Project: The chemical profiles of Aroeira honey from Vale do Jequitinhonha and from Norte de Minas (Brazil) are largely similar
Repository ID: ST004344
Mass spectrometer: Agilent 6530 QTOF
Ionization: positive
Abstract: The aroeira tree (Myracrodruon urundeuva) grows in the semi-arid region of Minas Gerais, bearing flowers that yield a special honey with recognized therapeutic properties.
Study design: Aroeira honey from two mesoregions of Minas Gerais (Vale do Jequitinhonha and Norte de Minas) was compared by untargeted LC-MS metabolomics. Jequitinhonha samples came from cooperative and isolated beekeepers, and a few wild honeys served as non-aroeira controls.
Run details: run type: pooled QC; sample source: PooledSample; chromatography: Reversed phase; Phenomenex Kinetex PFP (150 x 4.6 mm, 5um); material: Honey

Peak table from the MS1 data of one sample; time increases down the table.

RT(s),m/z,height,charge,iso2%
562,303.099,1.7e3,-,-
562,204.011,1.7e3,-,-
562,547.197,1.6e3,-,-
562,123.043,1.5e3,-,-
562,250.023,1.1e3,-,-
563,351.133,2.7e3,-,-
563,385.050,2.5e3,-,-
563,153.029,2.5e3,-,-
563,147.985,1.9e3,-,-
563,172.062,1.9e3,-,-
563,275.996,1.8e3,-,-
563,427.038,1.6e3,-,-
563,111.044,1.5e3,-,-
563,175.006,1.5e3,-,-
563,123.045,1.5e3,-,-
563,244.045,1.5e3,-,-
563,126.966,1.4e3,-,-
563,399.043,4.0e3,1,-
563,286.202,3.1e3,-,-
563,379.100,2.6e3,-,-
563,427.161,1.7e3,-,-
563,144.175,1.6e3,-,-
563,365.106,1.4e3,-,-
563,279.020,1.4e3,-,-
563,349.097,1.3e3,-,-
563,300.995,1.3e3,-,-
563,119.086,1.2e3,-,-
563,177.993,1.2e3,-,-
563,162.971,1.1e3,-,-
563,395.078,1.1e3,-,-
564,463.172,2.3e3,-,-
564,128.953,1.9e3,-,-
564,151.076,1.7e3,-,-
564,189.126,1.3e3,-,-
564,943.993,1.2e3,-,-
564,265.142,1.1e3,-,-
564,359.133,4.7e3,1,-
564,207.138,4.2e3,-,-
564,418.244,2.5e3,1,-
564,123.081,2.1e3,-,-
564,149.096,1.9e3,-,-
564,450.232,1.3e3,-,-
564,141.037,1.1e3,-,-
564,473.190,1.1e3,-,-
564,375.160,1.1e3,-,-
565,414.272,2.3e3,-,-
565,229.096,1.8e3,-,-
565,471.154,1.5e3,-,-
565,317.157,1.5e3,-,-
565,316.974,1.2e3,-,-
565,111.088,1.1e3,-,-
565,216.982,1.1e3,-,-
565,229.100,1.2e3,-,-
565,216.127,1.2e3,-,-
565,132.045,1.1e3,-,-
565,121.098,1.1e3,-,-
566,371.228,2.8e3,-,-
566,388.255,1.6e3,-,-
566,343.135,1.5e3,-,-
566,174.056,1.4e3,-,-
566,179.069,1.2e3,-,-
566,139.076,1.6e3,-,-
566,349.102,1.4e3,-,-
566,158.153,1.3e3,-,-
567,274.124,1.2e3,-,-
567,126.968,1.1e3,-,-
567,138.963,1.1e3,-,-
567,923.013,3.3e3,1,-
567,122.067,1.5e3,-,-
567,363.108,1.3e3,-,-
567,261.044,1.3e3,-,-
567,134.893,1.2e3,-,-
567,137.964,1.2e3,-,-
567,122.969,1.1e3,-,-
567,167.034,1.1e3,-,-
568,112.957,1.4e3,-,-
568,183.091,1.3e3,-,-
568,242.116,1.3e3,-,-
568,215.126,4.7e3,-,-
568,339.082,1.5e3,-,-
568,270.086,1.2e3,-,-
568,217.106,1.1e3,-,-
569,128.951,2.6e3,-,-
569,297.241,2.3e3,-,-
569,290.103,2.2e3,-,-
569,149.058,2.1e3,-,-
569,176.070,1.9e3,-,-
569,279.160,1.6e3,-,-
569,161.059,1.6e3,-,-
569,166.086,1.4e3,-,-
569,305.151,1.4e3,-,-
570,185.108,3.1e3,-,-
570,315.154,1.8e3,-,-
570,105.035,1.5e3,-,-
570,281.101,1.1e3,-,-
570,257.098,1.1e3,-,-
570,407.188,2.4e3,-,-
570,305.155,1.2e3,-,-
571,127.074,1.5e3,-,-
571,393.301,1.4e3,-,-
572,267.120,2.3e3,-,-
572,411.158,2.2e3,-,-
572,158.060,1.5e3,-,-
572,148.039,1.3e3,-,-
572,272.126,2.6e3,-,-
572,245.132,1.8e3,-,-
572,127.038,1.5e3,-,-
572,307.078,1.4e3,-,-
572,233.134,1.2e3,-,-
573,367.078,1.4e3,-,-
573,121.102,1.0e3,-,-
573,188.070,3.6e3,1,-
573,337.090,3.1e3,1,-
573,311.115,2.1e3,-,-
573,242.152,1.5e3,-,-
573,297.094,1.2e3,-,-
573,141.002,1.1e3,-,-
574,274.118,4.0e3,-,-
574,128.070,2.6e3,-,-
574,267.060,1.4e3,-,-
574,321.094,1.9e3,-,-
574,265.020,1.6e3,-,-
574,149.062,1.3e3,-,-
575,109.065,4.7e3,-,-
575,243.113,1.5e3,-,-
575,116.931,1.5e3,-,-
575,170.995,1.3e3,-,-
575,217.102,1.1e3,-,-
575,200.164,1.1e3,-,-
576,473.192,4.4e3,1,-
576,120.045,3.2e3,-,-
576,347.126,3.0e3,-,-
576,172.039,2.4e3,-,-
576,162.055,1.9e3,-,-
576,348.134,1.3e3,-,-
576,289.125,1.3e3,-,-
576,261.127,1.3e3,-,-
576,259.114,1.1e3,-,-
576,116.049,3.7e3,-,-
576,313.119,2.2e3,-,-
576,195.086,1.6e3,-,-
576,399.124,1.5e3,-,-
576,234.149,1.4e3,-,-
576,261.130,1.2e3,-,-
576,243.941,1.0e3,-,-
577,265.133,2.0e3,-,-
577,389.179,1.5e3,-,-
577,273.125,1.4e3,-,-
577,207.033,1.4e3,-,-
577,179.070,1.3e3,-,-
577,240.137,1.3e3,-,-
577,421.169,1.2e3,-,-
577,136.075,1.1e3,-,-
577,265.137,1.4e3,-,-
577,135.080,1.1e3,-,-
578,381.144,2.4e3,-,-
578,159.092,1.7e3,-,-
578,267.064,1.6e3,-,-
578,118.065,1.3e3,-,-
578,260.092,4.7e3,-,-
578,100.957,2.2e3,-,-
578,394.140,2.2e3,-,-
578,161.065,1.6e3,-,-
578,249.111,1.5e3,-,-
578,159.090,1.3e3,-,-
578,258.116,1.3e3,-,-
579,319.175,3.0e3,-,-
579,360.135,2.0e3,-,-
579,143.070,1.4e3,-,-
579,153.137,1.3e3,-,-
579,427.186,1.2e3,-,-
579,230.012,1.2e3,-,-
579,132.080,1.1e3,-,-
579,477.821,1.0e3,-,-
579,173.107,2.6e3,-,-
579,319.172,2.5e3,-,-
579,128.049,1.3e3,-,-
579,132.043,1.0e3,-,-
580,350.118,1.4e3,-,-
580,399.127,1.4e3,-,-
580,311.142,1.0e3,-,-
580,289.162,4.4e3,1,-
580,132.047,1.1e3,-,-
580,214.181,1.1e3,-,-
580,189.127,1.1e3,-,-
581,267.114,4.8e3,-,-
581,158.097,2.0e3,-,-
581,307.114,1.6e3,-,-
581,353.111,1.4e3,-,-
581,425.191,1.4e3,-,-
581,365.107,1.3e3,-,-
581,389.176,1.5e3,-,-
581,335.102,1.3e3,-,-
581,276.181,1.2e3,-,-
581,293.101,1.2e3,-,-
581,209.078,1.1e3,-,-
581,201.125,1.1e3,-,-
582,349.127,4.5e3,1,-
582,334.223,2.9e3,-,-
582,337.092,2.3e3,-,-
